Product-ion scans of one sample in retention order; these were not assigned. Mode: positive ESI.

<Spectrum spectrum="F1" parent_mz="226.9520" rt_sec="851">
<mz>158.966 210.117 184.206 119.082 118.066 199.111 129.146 159.102 97.100 197.113 94.923 166.062 123.120 184.984 90.978 211.121 181.160 184.103</mz>
<int>100 87 84 76 73 72 68 68 66 63 62 62 60 59 54 54 48 37</int>
</Spectrum>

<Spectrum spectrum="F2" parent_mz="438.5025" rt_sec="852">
<mz>438.499 436.299 421.976 98.096 304.977 268.117 184.887 354.971 436.378 302.985 380.192 163.164 307.233 169.989 173.075 214.261 420.963 135.003 252.089 394.350 311.170 236.988 242.278 270.318 281.300 135.112 286.949 244.292 435.398 358.214 395.299 251.177 401.009 421.343 284.279</mz>
<int>100 10 9 9 9 8 8 8 8 8 8 7 7 7 7 7 7 7 7 7 6 6 6 6 6 6 6 6 6 6 6 5 5 5 5</int>
</Spectrum>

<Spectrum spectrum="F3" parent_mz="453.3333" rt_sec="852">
<mz>453.331 187.036 202.065 140.155 201.093 160.110 317.918 248.011 150.130 450.419 385.934 364.950 315.195 451.391 226.955 385.308 301.252 386.315 434.417 285.263 216.932 412.339 283.172 244.202 314.987 376.924 451.506 297.148 450.462 451.212 450.390 395.374 427.303</mz>
<int>100 62 17 15 14 14 14 13 13 12 12 12 11 11 11 11 10 10 10 10 10 10 9 9 9 9 9 8 8 8 8 8 8</int>
</Spectrum>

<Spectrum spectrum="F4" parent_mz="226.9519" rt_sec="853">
<mz>128.117 184.205 225.154 121.104 90.975 158.964 128.148 225.201 209.110 111.117 224.003 210.130</mz>
<int>100 94 93 77 75 75 72 72 68 46 44 41</int>
</Spectrum>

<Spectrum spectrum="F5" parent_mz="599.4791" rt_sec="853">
<mz>599.479 150.129 597.461 597.645 597.608 596.522 151.132 596.608 559.482 559.374 156.136 344.269 561.319 226.945 136.118 252.175 560.394 197.981 544.362 137.119 492.560 556.370 270.203 560.435 561.410 596.463 553.534 557.356 558.390 188.145 282.316 293.237 392.897 582.488 164.147 200.946</mz>
<int>100 62 62 13 12 11 10 10 9 8 8 8 8 7 7 7 7 7 7 7 7 7 7 7 7 7 6 6 6 6 6 6 6 6 6 6</int>
</Spectrum>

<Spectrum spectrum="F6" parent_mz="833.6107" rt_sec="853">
<mz>833.609 831.690 831.631 150.128 611.059 830.694 226.958 831.365 541.339 794.544 795.571 629.302 167.984 193.196 455.375 617.609 136.111 216.080 264.263 283.038 463.390 771.603 230.109 172.118 274.278 459.273 699.578 794.454 409.241 133.102 315.008 442.200 467.314 591.306 775.380 283.109</mz>
<int>100 21 21 19 18 18 17 14 13 13 13 12 11 11 11 11 11 11 11 11 11 11 10 10 10 10 10 10 10 10 10 10 10 10 10 9</int>
</Spectrum>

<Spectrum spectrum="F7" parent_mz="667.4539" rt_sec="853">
<mz>150.128 151.132 667.449 664.682 665.486 625.568 599.486 665.667 665.548 464.200 665.448 613.531 663.560 135.004 285.942 585.456 513.380 596.486 135.105 325.219 300.058 491.973 173.078 292.917 226.219 544.445 654.593 447.207 531.351 637.446 312.045</mz>
<int>100 38 37 25 21 16 14 13 13 12 12 12 12 11 11 11 11 11 11 11 11 11 10 10 10 10 10 10 10 10 9</int>
</Spectrum>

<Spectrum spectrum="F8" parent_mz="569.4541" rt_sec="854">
<mz>569.455 284.293 529.438 158.966 566.561 526.425 528.429 226.951 311.298 567.446 566.581 546.421 566.472 132.986 567.575 317.185 181.951 246.235 430.916 268.296 502.182 122.098 514.405 119.994 203.184 310.314 522.484 533.408 283.267 333.240 525.406 150.130 265.959 550.424 183.113 454.369</mz>
<int>100 12 8 7 6 6 6 5 5 5 5 5 5 4 4 4 4 4 4 3 3 3 3 3 3 3 3 3 3 3 3 3 3 3 3 3</int>
</Spectrum>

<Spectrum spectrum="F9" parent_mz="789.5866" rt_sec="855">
<mz>789.586 150.129 787.601 785.609 158.964 298.206 786.668 440.319 464.524 226.950 294.168 172.118 786.581 727.680 460.089 749.567 223.098 626.494 726.537 151.133 200.963 297.231 107.088 194.096 615.450 787.516 261.129 315.011 585.456 663.434 534.374 721.598 389.170 584.917 727.603 217.106</mz>
<int>100 34 13 9 8 7 7 6 6 6 6 6 6 6 6 6 6 6 6 5 5 5 5 5 5 5 5 5 5 5 5 5 5 5 5 5</int>
</Spectrum>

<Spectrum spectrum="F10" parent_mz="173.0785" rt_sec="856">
<mz>173.078 159.088 160.099 135.058 171.106 135.105 146.083</mz>
<int>100 19 16 12 10 9 8</int>
</Spectrum>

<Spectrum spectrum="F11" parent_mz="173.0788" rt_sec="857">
<mz>173.078 145.074 158.094 159.097 158.971</mz>
<int>100 12 11 11 9</int>
</Spectrum>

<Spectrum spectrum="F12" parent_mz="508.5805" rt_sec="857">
<mz>508.581 506.462 505.512 256.298 490.547 464.519 465.365 505.440 469.344 468.328 213.187 506.568 359.217 479.437 134.996 492.507 270.323 440.243 333.255 120.076 433.273 464.929 506.186 465.521 308.333 466.406 209.147 242.287 95.088 256.262 384.242 449.326 155.074 224.238 227.186 328.318</mz>
<int>100 12 10 9 8 8 7 7 6 6 6 6 6 6 5 5 5 5 5 5 5 5 5 5 5 5 5 5 5 5 5 5 4 4 4 4</int>
</Spectrum>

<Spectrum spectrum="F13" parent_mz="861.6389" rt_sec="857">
<mz>861.642 859.658 859.735 859.613 263.167 150.127 858.721 799.640 522.866 316.016 168.005 185.117 311.096 614.482 726.556 796.986 134.098 822.438 200.954 857.686 226.952 791.528 860.074 217.111 790.638 571.484 694.849 391.005 202.985 654.924 697.869 723.554 196.114 415.395 857.722 340.017</mz>
<int>100 52 31 25 20 20 19 19 18 16 16 15 15 15 15 15 14 14 14 14 14 13 13 13 13 12 12 12 12 12 12 12 12 12 11 11</int>
</Spectrum>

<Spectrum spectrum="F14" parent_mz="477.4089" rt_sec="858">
<mz>477.404 270.975 475.398 135.006 136.117 242.291 438.196 385.273 433.339 217.102 226.949 310.307 228.275 204.904 271.986 439.129 254.094 270.318 474.384 158.962 475.224 475.515 116.052 474.408 406.961 311.319 435.359 459.359 475.326 167.994 433.451</mz>
<int>100 55 53 31 25 24 23 23 23 22 22 22 22 21 21 21 20 20 20 19 19 19 19 19 18 17 16 16 15 14 13</int>
</Spectrum>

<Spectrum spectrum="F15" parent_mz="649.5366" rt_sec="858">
<mz>150.127 649.537 647.495 323.254 217.105 647.432 134.100 646.625 264.278 647.634 629.591 122.100 605.321 130.159 282.280 511.155 172.079 612.445 446.908 283.290 321.324 647.185 267.186 609.392 282.322 189.012 588.517 406.949 559.355 582.392 607.369 607.429 610.409 220.091 345.256 286.154</mz>
<int>100 62 23 20 15 15 12 12 11 9 9 9 9 9 8 8 8 8 8 8 8 8 8 8 8 7 7 7 7 7 7 7 7 7 7 7</int>
</Spectrum>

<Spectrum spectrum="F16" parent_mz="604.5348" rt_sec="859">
<mz>150.128 604.532 602.560 602.497 601.483 567.309 136.115 247.247 235.169 111.115 362.927 521.011 600.492 157.105 414.321 602.438 155.084 567.409 469.916 495.559 401.320 408.927 151.132 375.218 270.974 529.361 130.989 282.272 323.246 557.511 571.569 567.454 317.174 536.820 284.299 311.314</mz>
<int>100 65 62 49 31 14 13 13 13 12 12 12 12 11 11 11 11 11 11 11 10 10 10 10 10 10 10 10 9 9 9 9 9 9 8 8</int>
</Spectrum>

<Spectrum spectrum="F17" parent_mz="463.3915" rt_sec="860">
<mz>463.393 242.282 270.974 226.953 460.393 261.105 301.010 257.937 186.136 461.382 252.175 220.091 445.975 278.238 393.907 461.333 135.012 222.130 186.900 158.964 461.288 243.211 210.141 444.371 217.111 132.987 405.349 397.383 386.137 396.927 434.351 169.895 191.083 403.336 458.898 392.893</mz>
<int>100 54 46 42 33 32 31 31 30 29 29 27 26 26 26 26 25 25 24 23 23 22 22 22 21 20 19 18 17 17 17 17 17 17 17 16</int>
</Spectrum>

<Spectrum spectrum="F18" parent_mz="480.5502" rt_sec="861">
<mz>480.548 199.178 478.446 156.135 477.425 225.163 439.129 184.889 176.067 211.068 310.296 315.010 236.921 150.125 253.190 433.368 446.349 478.252 143.122 314.337 324.270 478.340 411.256 135.112 441.314 478.510 148.125 217.191 337.216 478.406 274.166 210.182 228.096 258.314 281.263 296.905</mz>
<int>100 15 8 7 4 4 4 4 4 4 4 4 4 4 4 3 3 3 3 3 3 3 3 3 3 3 3 3 3 3 3 3 3 3 3 3</int>
</Spectrum>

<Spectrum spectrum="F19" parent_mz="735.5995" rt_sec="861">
<mz>150.128 735.603 733.580 732.548 184.067 181.050 731.603 535.292 250.178 164.004 270.977 243.205 597.454 427.303 467.348 691.524 232.915 719.489 116.053 297.900 498.896 694.581 315.001 604.435 607.561 691.556 194.971 240.200 581.379 200.199 602.875 613.516 640.499 600.488 185.995 503.284</mz>
<int>100 68 67 55 27 19 16 16 16 15 15 15 15 14 14 14 14 14 13 13 13 13 13 13 13 13 13 13 13 12 12 12 12 12 12 12</int>
</Spectrum>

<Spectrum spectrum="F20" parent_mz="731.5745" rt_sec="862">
<mz>150.126 731.581 729.620 729.574 151.128 729.692 435.330 665.468 728.641 729.374 570.518 129.986 191.185 116.049 177.167 309.303 156.135 230.127 727.611 311.138 511.744 689.404 671.491 728.701 532.838 727.803 97.103 265.970 362.915 157.140 687.581 729.483 527.349 669.578 362.263 598.485</mz>
<int>100 53 31 31 30 26 16 15 15 14 14 14 14 14 13 13 13 13 13 13 12 12 12 12 11 11 11 11 11 11 11 11 11 11 11 11</int>
</Spectrum>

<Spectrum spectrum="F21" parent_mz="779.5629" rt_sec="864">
<mz>779.564 150.127 151.128 313.276 217.105 776.633 735.591 204.158 498.306 523.323 136.122 777.557 127.042 135.103 142.939 345.256 311.163 359.219 433.012 194.010 617.487 458.340 243.081 622.461 720.525 284.272 341.218 343.232 305.175 397.236 497.301 117.058 476.318 524.369 739.441 241.250</mz>
<int>100 88 26 20 20 19 19 17 17 17 16 16 14 14 13 13 13 13 13 12 12 12 12 12 12 11 11 11 11 11 11 11 11 11 11 10</int>
</Spectrum>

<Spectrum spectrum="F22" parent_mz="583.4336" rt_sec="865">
<mz>583.434 150.132 483.343 283.284 581.584 581.435 282.279 539.423 581.483 541.440 581.374 540.430 484.340 545.375 233.177 196.120 542.288 235.239 321.149 517.460 543.364 331.057 447.906 226.962 580.572 581.534 559.435 173.135 544.462 187.071 374.244 452.314 540.515 244.943 418.227 312.878</mz>
<int>100 12 9 9 8 7 7 7 7 6 6 6 6 5 5 5 5 4 4 4 4 4 4 4 4 4 4 4 4 4 4 4 4 4 4 4</int>
</Spectrum>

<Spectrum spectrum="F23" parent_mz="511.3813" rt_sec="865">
<mz>511.379 508.579 509.581 508.485 509.381 509.470 282.275 469.350 282.313 472.358 467.413 172.986 509.298 184.205 283.285 103.051 119.082 255.103 477.368 508.261 95.084 244.983 264.268 312.337 467.335 508.323 492.477 150.129 368.204 90.976 256.297 306.930 381.322 489.378 255.288 471.344</mz>
<int>100 97 96 40 26 26 23 22 21 21 20 19 18 18 17 16 16 16 16 16 15 15 15 15 15 14 14 14 14 14 13 13 13 13 13 13</int>
</Spectrum>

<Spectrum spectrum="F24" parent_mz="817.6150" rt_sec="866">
<mz>817.612 184.073 226.953 150.129 815.670 270.974 815.610 814.696 151.132 814.575 815.009 217.105 401.268 109.087 627.206 135.105 232.114 234.147 815.070 570.528 644.353 134.098 136.122 815.518 196.112 227.063 746.499 240.197 149.061 546.830 700.900 778.353 544.910 599.489 729.151 158.964</mz>
<int>100 21 20 16 15 13 13 10 10 10 10 9 9 9 9 9 9 9 8 8 8 8 8 8 8 8 8 8 8 8 8 8 7 7 7 7</int>
</Spectrum>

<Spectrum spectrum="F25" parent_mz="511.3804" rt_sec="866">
<mz>509.585 508.576 150.126 511.385 509.375 473.366 508.413 508.494 506.428 213.147 246.218 162.047 509.282 226.952 467.358 282.282 466.337 254.090 240.966 254.284 464.525 254.244 243.919 473.107 134.998 252.270 165.166 466.518 157.102 469.427 240.176 212.109 256.259 270.975 236.230 381.326</mz>
<int>100 73 26 26 24 17 16 16 15 15 15 15 15 14 14 13 13 12 12 12 12 12 12 12 11 11 11 11 11 11 11 10 10 10 10 10</int>
</Spectrum>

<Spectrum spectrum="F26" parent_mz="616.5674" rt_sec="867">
<mz>150.128 616.559 614.562 136.112 614.462 613.462 151.131 613.548 334.306 614.646 217.105 320.005 107.970 135.105 576.452 167.996 116.054 186.136 598.023 164.083 301.287 575.432 310.311 547.533 265.111 585.468 352.891 164.152 555.483 376.264 301.176 363.902 579.447 596.506 460.306</mz>
<int>100 31 17 13 11 10 10 8 6 6 6 6 5 5 5 5 5 5 5 5 5 5 5 5 4 4 4 4 4 4 4 4 4 4 4</int>
</Spectrum>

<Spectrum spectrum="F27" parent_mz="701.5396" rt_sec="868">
<mz>150.128 701.533 184.073 226.952 563.538 564.548 136.113 698.978 430.912 151.131 699.657 699.396 663.550 135.108 574.522 498.906 366.286 426.309 698.641 173.077 343.007 376.241 228.951 227.961 637.386 248.249 317.181 189.138 212.006 270.969 406.953 474.942 641.492 690.805 636.858 423.363</mz>
<int>100 81 26 25 16 15 14 13 13 11 11 10 9 9 9 9 8 8 8 7 7 7 7 7 7 7 7 7 7 7 7 7 7 7 7 6</int>
</Spectrum>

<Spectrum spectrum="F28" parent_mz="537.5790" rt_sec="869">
<mz>537.578 284.291 492.559 264.271 535.481 286.296 401.934 535.584 300.288 240.284 534.487 497.380 282.282 156.141 405.341 150.125 465.418 495.356 534.412 267.280 333.942 424.831 489.407 517.415 157.098 384.329 211.040 499.403 518.473 520.542 158.964 330.203 354.967 476.483 533.482 101.043</mz>
<int>100 26 20 18 14 14 13 13 12 11 11 11 11 10 10 9 9 9 9 9 9 9 9 9 9 9 9 9 9 9 9 9 9 9 9 9</int>
</Spectrum>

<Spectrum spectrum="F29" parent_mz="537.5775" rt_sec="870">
<mz>537.580 284.298 497.369 534.474 336.927 492.552 499.386 404.916 150.127 447.244 269.268 495.372 216.924 265.963 401.944 518.473 265.282 262.258 518.424 262.083 509.239 193.083 254.290 282.329 494.416 521.585 533.927 158.962 266.957 270.998 491.441 500.417 500.484 522.547 535.475 160.970</mz>
<int>100 20 18 17 17 13 13 10 10 10 9 9 9 9 9 9 9 8 8 8 8 8 8 8 8 8 8 8 8 8 8 7 7 7 7 7</int>
</Spectrum>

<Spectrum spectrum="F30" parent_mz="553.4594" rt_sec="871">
<mz>553.460 264.268 534.527 265.274 551.535 550.626 551.638 278.282 535.519 515.423 550.532 551.418 252.270 283.279 508.455 450.948 296.326 551.196 504.505 511.393 236.237 311.852 290.195 509.384 96.078 253.146 520.989 535.594 311.300 352.897 217.105 489.394 226.216 250.245 512.403 537.535</mz>
<int>100 33 27 16 16 13 10 8 8 8 7 6 6 6 5 5 5 4 4 4 4 4 4 4 4 4 4 4 4 4 4 4 4 4 4 4</int>
</Spectrum>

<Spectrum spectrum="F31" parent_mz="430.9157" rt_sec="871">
<mz>226.953 158.965 294.933 387.037 148.110 150.128 311.328 429.323 429.355 319.063 208.894 227.959 428.325 166.121 364.993 216.923 311.286 156.948 313.298 346.229 429.240 260.947 365.107 428.296 362.924 298.076 229.132 411.212</mz>
<int>100 22 13 12 12 12 12 12 12 11 11 11 11 10 10 9 9 9 8 8 8 8 8 7 7 6 5 5</int>
</Spectrum>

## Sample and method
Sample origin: Streptococcus gordonii
Instrument: maXis
Material: biofilm extract
Dataset: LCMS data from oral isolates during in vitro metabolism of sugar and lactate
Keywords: oral bacteria
